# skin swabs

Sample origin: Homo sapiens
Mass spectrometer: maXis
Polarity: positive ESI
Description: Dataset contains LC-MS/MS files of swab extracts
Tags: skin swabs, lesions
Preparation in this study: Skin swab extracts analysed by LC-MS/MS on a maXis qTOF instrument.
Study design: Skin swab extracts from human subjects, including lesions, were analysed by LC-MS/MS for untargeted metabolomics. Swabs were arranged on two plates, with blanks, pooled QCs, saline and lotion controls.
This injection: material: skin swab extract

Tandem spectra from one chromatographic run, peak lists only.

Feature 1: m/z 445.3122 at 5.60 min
dominant (40-100%): 445.3130
intermediate (10-40%): 193.1260 443.3184
minor (0-10%): 89.0536 150.0860 163.8473 176.1500 194.9934 235.2062 243.2199 245.1585 301.0923 321.1520 339.0869 365.2724 399.1973 399.3763 424.1495 427.1581 429.2750 442.3059 443.2731

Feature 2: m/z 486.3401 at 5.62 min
dominant (40-100%): 486.3400
minor (0-10%): 133.0830 145.1171 173.0258 177.1126 235.1729 277.0904 287.2408 317.7223 366.7421 385.2341 396.2414 410.0749 421.0902 426.5193 438.2490 438.7520 439.2572 463.7967 467.3574 468.3262 484.4372

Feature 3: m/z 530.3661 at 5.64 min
dominant (40-100%): 530.3624
minor (0-10%): 85.0638 89.0559 103.0737 117.0869 124.0769 131.0685 169.0205 191.1323 192.1289 227.0239 233.0687 307.6930 326.1353 327.2072 405.2427 439.3579 471.1577 501.3251 515.7554 527.8165 528.4083

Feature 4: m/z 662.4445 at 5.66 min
dominant (40-100%): 662.4453
minor (0-10%): 87.0392 147.0975 161.1411 217.1435 237.0699 249.1800 253.1610 277.1028 278.1230 349.1781 350.1579 375.1951 430.8068 453.1922 487.3488 503.9910 525.9846 623.9338 634.8828 643.4531 660.8800

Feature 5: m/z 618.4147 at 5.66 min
dominant (40-100%): 618.4188
intermediate (10-40%): 615.3948 616.4613
minor (0-10%): 87.0624 110.0340 133.0947 226.0896 264.1334 279.0325 284.1790 308.1126 369.0913 393.9643 477.9315 511.3088 516.2112 516.3287 525.2873 589.3130 590.2952 599.4509 616.3929

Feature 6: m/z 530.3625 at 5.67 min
dominant (40-100%): 530.3660
intermediate (10-40%): 133.0808
minor (0-10%): 103.0737 131.0728 135.0845 187.0784 191.1317 221.1319 233.1851 292.2276 327.1979 359.2077 381.2595 385.0831 386.1948 403.2159 493.3065 509.3148 511.3862 517.1150 524.3209 528.4027

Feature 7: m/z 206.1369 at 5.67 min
dominant (40-100%): 206.1353
intermediate (10-40%): 184.0966 188.1284
minor (0-10%): 103.0751 160.8999 170.1056

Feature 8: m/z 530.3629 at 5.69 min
dominant (40-100%): 87.0432 133.0810 135.1192 187.1165 202.0919 204.1254 215.1335 228.1193 235.1522 303.2280 315.1913 325.1500 339.0833 401.2255 490.2473 509.3002
intermediate (10-40%): 231.1121 249.1635 278.2018 313.1616 314.2201 316.2092

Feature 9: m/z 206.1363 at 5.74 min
dominant (40-100%): 206.1349
intermediate (10-40%): 102.0570 188.1256
minor (0-10%): 76.0737

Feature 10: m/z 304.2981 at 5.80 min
dominant (40-100%): 304.2945
intermediate (10-40%): 91.0515 193.1194 212.2343
minor (0-10%): 107.0717 139.1151 147.1194 161.1307 163.0678 173.1297 174.1380 187.1462 194.1299 201.1321 201.1546 225.1577 229.1618 257.2142 259.2358 268.2016 269.1846 285.2141

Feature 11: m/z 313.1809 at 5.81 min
dominant (40-100%): 313.1816
intermediate (10-40%): 86.1028 105.0641 155.0473 185.0257 186.0941 187.0200 187.1095 194.1048 230.9106 249.2221 256.2771 285.1803 296.1857 311.1821
minor (0-10%): 159.0076

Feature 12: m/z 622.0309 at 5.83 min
dominant (40-100%): 622.0276
intermediate (10-40%): 245.9333 319.2236 341.2089 342.2175 349.9655 352.0306 540.0034
minor (0-10%): 149.0247 228.1614 289.9513 305.2011 309.1829 320.2370 331.9688 333.9037 341.1805 355.1481 382.2225 385.1597 441.7393 495.3427

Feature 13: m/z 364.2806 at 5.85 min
dominant (40-100%): 319.2233
intermediate (10-40%): 194.9994 219.1325 255.2041 317.1360 320.2242 364.2800
minor (0-10%): 133.0993 199.1476 232.1797 265.1556 273.2218 305.2150 319.1617 325.1343 326.2167 342.2238 343.1489 345.2558 349.1876 360.1906 362.3523

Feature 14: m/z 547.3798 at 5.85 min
dominant (40-100%): 228.1178 547.3765
minor (0-10%): 97.0060 117.0914 133.0822 159.1281 207.1167 226.1011 229.0963 229.1287 320.2256 361.2483 397.2194 399.1369 447.3410 457.9109 506.7729 544.3257 544.3683 544.8093 545.3293 545.3589

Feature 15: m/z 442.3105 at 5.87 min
dominant (40-100%): 442.3110
minor (0-10%): 97.0965 125.0310 133.0840 147.1217 171.1221 177.0950 213.1666 233.0735 236.1841 243.1769 281.2024 283.1679 341.1975 343.7970 351.1589 363.3225 377.2817 379.2820 423.3187 432.1417 440.3653

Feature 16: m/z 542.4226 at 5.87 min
dominant (40-100%): 187.1451 501.3186 542.4149
intermediate (10-40%): 149.1303 159.1200 162.0130 188.1494 201.1600 203.0961 211.7981 247.1660 273.2335 282.2075 361.2213 409.3129 455.3014 465.2726 479.2340 502.3162 503.3127 526.4059 537.8474

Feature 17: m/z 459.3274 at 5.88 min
dominant (40-100%): 459.3278
intermediate (10-40%): 139.1129 363.3069 434.1991 439.3201 457.3565
minor (0-10%): 147.0766 155.0751 161.1289 165.0915 195.1231 256.1190 257.0664 257.2205 279.1316 291.0941 339.2614 350.1698 432.3080 435.1584 446.3356 457.3086

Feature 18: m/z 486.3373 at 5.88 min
dominant (40-100%): 486.3360
intermediate (10-40%): 407.3258 428.1656
minor (0-10%): 161.0908 172.1077 177.1142 186.1185 199.1265 213.1420 235.1692 239.1549 260.1563 325.1364 386.2351 394.2791 408.4467 410.2743 427.3482 450.2567 455.3021 465.2345 468.2958

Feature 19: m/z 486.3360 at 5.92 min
dominant (40-100%): 133.0828 177.1093 221.1349 228.1237 239.1464 407.3399 424.3164 425.1783
intermediate (10-40%): 151.0933 186.0515 188.1171 191.1507 218.1149 225.1660 235.1243 289.1769 349.1844 353.1196 361.2838 409.2791 483.2805 484.3394

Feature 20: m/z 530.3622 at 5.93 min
dominant (40-100%): 133.0809 530.3629
intermediate (10-40%): 89.0660 125.0825 149.0203 169.1924 170.0756 175.0899 180.0537 184.1062 193.0500 220.1128 240.1797 261.1314 265.0919 339.2041 373.2384 416.1275 451.3612 459.0101 473.3797 504.2930

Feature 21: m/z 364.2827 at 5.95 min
dominant (40-100%): 319.2249
intermediate (10-40%): 255.2094 273.2243 320.2301
minor (0-10%): 165.1504 171.1107 205.1347 217.1532 218.1589 232.1876 246.2401 249.2514 280.0698 301.2164 302.2219 320.2648 321.2260 323.1979 337.2137 346.1859 347.2004 349.2889

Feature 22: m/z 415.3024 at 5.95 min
dominant (40-100%): 415.3019
intermediate (10-40%): 89.0560 100.1086 151.0948 159.0691 165.0913 173.1321 190.0756 245.1553 265.1813 283.1398 320.2224 328.1932 334.3000 336.3099 341.2125 348.1807 357.1406 397.3023 413.2004 413.2494 413.3952

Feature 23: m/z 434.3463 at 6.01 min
dominant (40-100%): 240.2290 434.3465
intermediate (10-40%): 241.2328
minor (0-10%): 212.2359 355.2783 390.3186 406.3477

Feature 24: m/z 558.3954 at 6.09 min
dominant (40-100%): 558.3950
intermediate (10-40%): 305.1559
minor (0-10%): 114.0495 118.0918 119.0809 121.0651 121.0974 133.0837 169.1223 176.0986 177.1056 221.1363 277.2110 321.2452 369.2108 387.2332 421.3487 447.2522 447.2729 464.3627 482.4142 514.8330

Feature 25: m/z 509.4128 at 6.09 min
dominant (40-100%): 254.2466 492.3857
intermediate (10-40%): 255.2458 387.2146 431.2437 467.1741 493.3957
minor (0-10%): 89.0568 127.1059 161.1131 189.1323 191.1207 207.0131 212.2306 223.0793 229.1743 339.1532 343.1950 425.3386 429.3108 435.2430 507.2810

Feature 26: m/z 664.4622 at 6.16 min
dominant (40-100%): 664.4567
intermediate (10-40%): 89.0573 177.1063 233.1867 277.2115 647.4252
minor (0-10%): 121.0619 131.0838 133.0825 193.1482 209.1170 297.1780 339.1574 341.2082 355.1413 371.1586 374.1641 516.3900 517.3713 535.3151 603.4147 645.3762

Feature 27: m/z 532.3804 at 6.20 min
dominant (40-100%): 515.3605 532.3765
intermediate (10-40%): 121.0627 133.0803 233.1864 277.2162 384.3138 452.3864 471.3118 473.3411 516.3613
minor (0-10%): 175.1009 203.1448 297.2403 366.6959 377.2320 377.3242 403.2296 403.2701 430.2690 493.0554 509.3265

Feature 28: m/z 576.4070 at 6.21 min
dominant (40-100%): 147.0791 165.0937 167.1163 175.1262 177.1202 193.0448 195.0719 233.1864 373.9109 435.2060 447.2663 462.2359 474.3187 499.2755 517.3680 559.3806
intermediate (10-40%): 89.0646 94.0719 131.1071 169.1097 226.1186 254.2469

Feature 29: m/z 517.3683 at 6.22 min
dominant (40-100%): 517.3688
intermediate (10-40%): 421.3493
minor (0-10%): 89.0562 103.0708 118.0907 133.0837 172.2103 214.1857 227.2012 228.1168 239.1455 421.3843 422.3534 429.2757 438.3778 439.3727 470.2619 500.3294 514.3268 514.3611 515.3414 515.3759

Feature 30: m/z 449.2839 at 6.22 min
dominant (40-100%): 449.2808
minor (0-10%): 131.9689 161.1242 195.9332 205.1373 227.1967 229.2176 238.2172 252.9326 254.2411 263.1755 267.1655 291.2103 296.9879 325.2243 355.2848 365.1323 370.3058 393.1232 407.2496 426.7361 442.2108

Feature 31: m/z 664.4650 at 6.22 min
dominant (40-100%): 343.2232 664.4588
intermediate (10-40%): 133.0837 147.0442 175.0978 177.1123 233.1877 253.1427 259.2262 277.2070 285.2058 325.2104 344.2224 436.2692 605.4000 647.4106 647.4663 656.2576
minor (0-10%): 183.0317 287.1468 371.1470 631.4026

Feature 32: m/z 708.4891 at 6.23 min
dominant (40-100%): 103.0730 133.0833 163.0659 177.1153 177.1553 181.0509 262.9430 271.0414 275.1161 333.1348 349.1776 369.1577 372.1688 385.0938 390.1991 559.8198 602.6709 688.6429 691.4592 705.4407 706.4611 706.9216

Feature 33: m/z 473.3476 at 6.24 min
dominant (40-100%): 473.3438
intermediate (10-40%): 227.1972
minor (0-10%): 96.0863 119.0849 133.0985 143.1053 179.1072 221.1538 229.1603 229.9267 250.1848 291.2247 343.2213 344.1976 359.2133 369.2754 426.1564 437.3360 455.3496 456.3546 470.3491 471.3127

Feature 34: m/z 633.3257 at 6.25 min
dominant (40-100%): 633.3241
intermediate (10-40%): 513.3690
minor (0-10%): 133.0812 201.1567 221.1280 239.0797 243.1734 254.3096 280.0971 286.6851 313.2116 319.1634 319.2193 321.2277 339.1568 340.1494 475.2829 514.3920 553.4289 554.4091 554.4508 612.3354

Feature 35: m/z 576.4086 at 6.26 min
dominant (40-100%): 576.4045
intermediate (10-40%): 87.0521 117.0846 133.0843 147.1115 175.0922 177.1144 191.1249 210.1108 233.1891 256.1139 321.2217 410.2698 455.3354 496.4099 559.3714 560.4518 573.3531 573.8425
minor (0-10%): 261.2322 517.3711 562.8745

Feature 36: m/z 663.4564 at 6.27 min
dominant (40-100%): 325.2152 343.2203 661.3885
intermediate (10-40%): 89.0547 131.0862 134.0886 193.1324 202.1255 221.1438 247.0881 291.2293 292.2465 317.1790 326.2158 344.2231 371.1632 481.0729 567.2615 647.3550 661.4209 661.8898 663.4575

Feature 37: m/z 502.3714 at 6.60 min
dominant (40-100%): 359.2028 485.3446 486.3521
intermediate (10-40%): 122.0628 133.0830 150.1017 167.0981 209.1147 247.2041 311.2147 379.1593 385.1739 397.1693 398.1740 433.1880 441.3298 456.2061 499.3372 500.3674
minor (0-10%): 215.2031 439.1873 500.3539

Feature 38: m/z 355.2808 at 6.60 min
dominant (40-100%): 355.2780
minor (0-10%): 77.0042 89.0591 113.0738 117.0700 144.9414 146.1024 165.0908 187.0900 220.9946 240.2256 255.1173 296.0247 297.2551 313.1776 313.2879 331.3040 351.3001 353.1680 353.2495 353.3259

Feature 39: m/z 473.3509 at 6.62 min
dominant (40-100%): 473.3450
intermediate (10-40%): 105.0657 135.1154 331.1896 377.3246 378.3221 427.3524
minor (0-10%): 107.0839 109.0986 163.1436 195.1307 205.1949 217.1878 237.1466 257.2160 305.2018 395.3597 445.3744 455.3484 470.7693 470.8046 471.2904

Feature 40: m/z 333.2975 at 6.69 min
dominant (40-100%): 151.0943 333.2998
intermediate (10-40%): 89.0576 127.1460 133.0809 152.0940
minor (0-10%): 99.1140 113.1315 125.1418 147.1156 151.0723 189.0418 215.0620 250.7810 255.8876 273.2225 299.1949 325.1032 331.2021

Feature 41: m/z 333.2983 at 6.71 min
dominant (40-100%): 89.0575 151.0950
intermediate (10-40%): 99.1139 127.1490 133.0812 333.2987
minor (0-10%): 85.1034 107.0720 113.1274 130.0837 187.0960 227.2361 239.2263 242.1232 247.1747 273.2305 277.2211 290.2124 291.1647 313.2073 319.2921 326.8974

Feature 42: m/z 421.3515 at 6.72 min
dominant (40-100%): 89.0590 133.0811 239.1494 377.3283 407.3383
intermediate (10-40%): 93.0692 111.1251 127.1452 131.0705 151.0973 169.9438 177.0877 177.1095 187.1490 189.1582 221.1381 229.1971 263.1688 299.2744 337.2337 345.2517 419.2797

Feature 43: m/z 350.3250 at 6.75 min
dominant (40-100%): 151.0928 333.3025
intermediate (10-40%): 98.9873 133.0842 135.1100 212.9052 309.2176 334.3078 335.3004
minor (0-10%): 80.9709 113.1314 271.2621 309.1347 311.1980

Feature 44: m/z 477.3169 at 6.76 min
dominant (40-100%): 475.3018 477.3165
intermediate (10-40%): 475.8080
minor (0-10%): 89.0590 101.0541 131.0657 133.0827 159.0945 177.0996 210.9739 221.1375 293.2237 294.8578 338.1566 341.2311 341.2776 341.3018 342.2920 359.2928 359.6833 384.2355 393.2120

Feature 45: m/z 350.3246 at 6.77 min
dominant (40-100%): 151.0936 333.2947
intermediate (10-40%): 85.0984 89.0582 271.2668
minor (0-10%): 127.1415 272.7571 273.2188 290.2026 311.3081 334.2950 335.3077 335.3466 339.1794 341.2744 348.1766

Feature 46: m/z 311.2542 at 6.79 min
dominant (40-100%): 311.2518
intermediate (10-40%): 98.9744
minor (0-10%): 134.9898 147.1071 195.0336 227.0434 268.2948

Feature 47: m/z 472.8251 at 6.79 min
dominant (40-100%): 95.0870 133.0833 177.1088 188.1005 228.1274 231.1360 240.1385 277.1453 315.1672 362.2157 373.2084 455.2901
intermediate (10-40%): 89.0569 147.1162 163.1430 190.1016 259.2010 303.1723 377.3269 453.3446 455.3286 455.3572

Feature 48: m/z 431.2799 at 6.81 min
dominant (40-100%): 431.2769
intermediate (10-40%): 89.0596 131.1070 133.0834 221.1374 285.1369 285.2218 311.2889 329.1799 329.6861
minor (0-10%): 107.0691 121.0650 123.0366 184.1675 203.1746 232.1264 233.1726 243.1446 301.2393 311.3151 337.2745 411.2654

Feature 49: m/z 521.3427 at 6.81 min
dominant (40-100%): 521.3413
intermediate (10-40%): 519.3317
minor (0-10%): 83.0808 133.0809 161.1129 168.1024 171.1620 177.1077 193.0450 200.0948 224.0726 229.2335 242.0075 291.2096 391.1860 444.2694 479.3037 481.2284 481.3676 518.3212 518.3591 518.8348

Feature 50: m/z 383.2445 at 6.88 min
dominant (40-100%): 107.0680
intermediate (10-40%): 187.0252 304.2895 381.3554
minor (0-10%): 89.0568 141.1613 149.1301 163.1417 172.0804 182.0812 186.9994 188.1705 194.1636 200.1448 205.1589 228.0474 245.1916 277.0331 303.2869 367.2981 381.2158 381.2469

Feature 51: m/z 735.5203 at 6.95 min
dominant (40-100%): 735.5225
minor (0-10%): 121.0610 149.1281 175.0987 184.1056 185.1495 193.0454 195.1198 220.1576 231.0924 312.2954 381.1243 526.3406 568.2010 584.3120 599.4052 600.4736 687.9303 731.5649 731.6170 732.5632 733.9415

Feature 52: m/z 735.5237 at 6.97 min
dominant (40-100%): 735.5222
minor (0-10%): 131.0998 191.1329 234.0126 276.8783 301.1576 305.1680 315.1860 347.2451 375.2091 426.2552 445.3123 485.1469 540.3027 557.3666 659.8422 669.9998 708.4645 731.5897 732.5532 733.4609 733.5118

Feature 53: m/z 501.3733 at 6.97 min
dominant (40-100%): 501.3724
minor (0-10%): 111.0433 158.1207 177.1078 199.1205 201.0389 221.1485 227.0326 229.1551 233.1680 252.2334 291.1184 293.1540 309.2214 337.2134 348.2681 359.1888 388.2144 437.3418 444.3238 459.1856 499.3588

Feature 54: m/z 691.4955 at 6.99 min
dominant (40-100%): 691.4902
minor (0-10%): 117.0509 118.0925 133.0823 162.9844 175.1228 188.1319 229.2269 239.1401 283.2628 311.2431 315.2124 355.2446 390.1810 393.3848 594.9891 651.3964 664.8058 688.4352 688.4619 689.3926 689.4759

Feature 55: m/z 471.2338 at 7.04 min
dominant (40-100%): 471.2353
minor (0-10%): 89.0574 165.0914 185.1892 201.9921 205.1552 213.1666 223.1564 226.1096 230.1633 243.2228 258.1804 260.1620 277.1363 284.2525 325.2829 341.1745 391.3423 392.3495 419.3293 451.2232 469.3069

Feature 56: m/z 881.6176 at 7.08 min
dominant (40-100%): 881.6174
minor (0-10%): 193.0202 196.9484 201.0993 278.8488 312.8524 469.2783 501.2884 515.2916 516.1323 677.1455 696.4628 701.4947 805.4077 820.3918 841.5561 843.9230 854.5366 872.4614 877.6747 878.8148 879.6094

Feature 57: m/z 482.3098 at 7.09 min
dominant (40-100%): 167.1153 185.1792 191.1264 197.2263 210.1104 221.1387 223.0671 224.0637 225.0441 225.0615 228.1162 265.1609 282.0544 297.0804 336.1630 362.1798 371.0964 373.2174 373.7097 420.2157 438.2506 443.2375

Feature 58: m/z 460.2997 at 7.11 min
dominant (40-100%): 460.3012
intermediate (10-40%): 109.1003 111.1188 115.9655 119.0802 133.0838 173.0069 178.0802 188.0997 219.1723 220.1145 291.0720 299.0629 318.1862 323.2056 343.2371 346.2713 383.2948 423.3634 437.2466 457.3466 458.3607

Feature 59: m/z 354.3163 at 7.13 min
dominant (40-100%): 331.2990 332.3004 354.3215
intermediate (10-40%): 109.0988 113.1313 128.1023 201.1569 227.1346 254.2457 313.2934 338.3556
minor (0-10%): 77.0926 85.0993 135.0786 154.1004 228.1151 230.7389 288.9487 295.2709 319.2635 321.2985 333.3076

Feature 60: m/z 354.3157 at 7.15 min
dominant (40-100%): 331.3022 354.3182
intermediate (10-40%): 113.0777 131.0898 132.0955 140.0921 147.0891 203.1750 295.2924 313.2959 332.2957 349.3061
minor (0-10%): 99.0631 111.0626 111.1150 117.0723 145.0995 153.1026 185.0062 219.2102 235.2462 296.2740

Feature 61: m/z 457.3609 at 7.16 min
dominant (40-100%): 147.1052 171.1124 190.1910 217.1861 355.2822 392.7882 397.1993 411.3683 439.3621
intermediate (10-40%): 163.1430 170.2000 175.1456 189.1600 191.1829 192.1777 217.1513 393.3444 409.7292 422.3623 441.3714 446.4312 455.2979

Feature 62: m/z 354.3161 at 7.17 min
dominant (40-100%): 331.3004 354.3149
intermediate (10-40%): 98.9831 129.0742 295.2806 311.3257 313.2891 332.3073 337.2838
minor (0-10%): 95.0028 98.0458 101.0371 112.0855 113.0751 115.0563 187.1407 207.0992 225.2033 228.1281 314.2030 315.2200 336.3109

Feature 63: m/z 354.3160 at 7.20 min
dominant (40-100%): 331.2967 354.3199
intermediate (10-40%): 89.0371 95.0850 97.0455 100.0601 117.0699 131.0869 165.1606 228.1173 249.0391 253.0956 258.1014 313.2857 332.3074 336.3038
minor (0-10%): 121.0665 127.0965 235.1892 296.2833 313.1329 333.2995
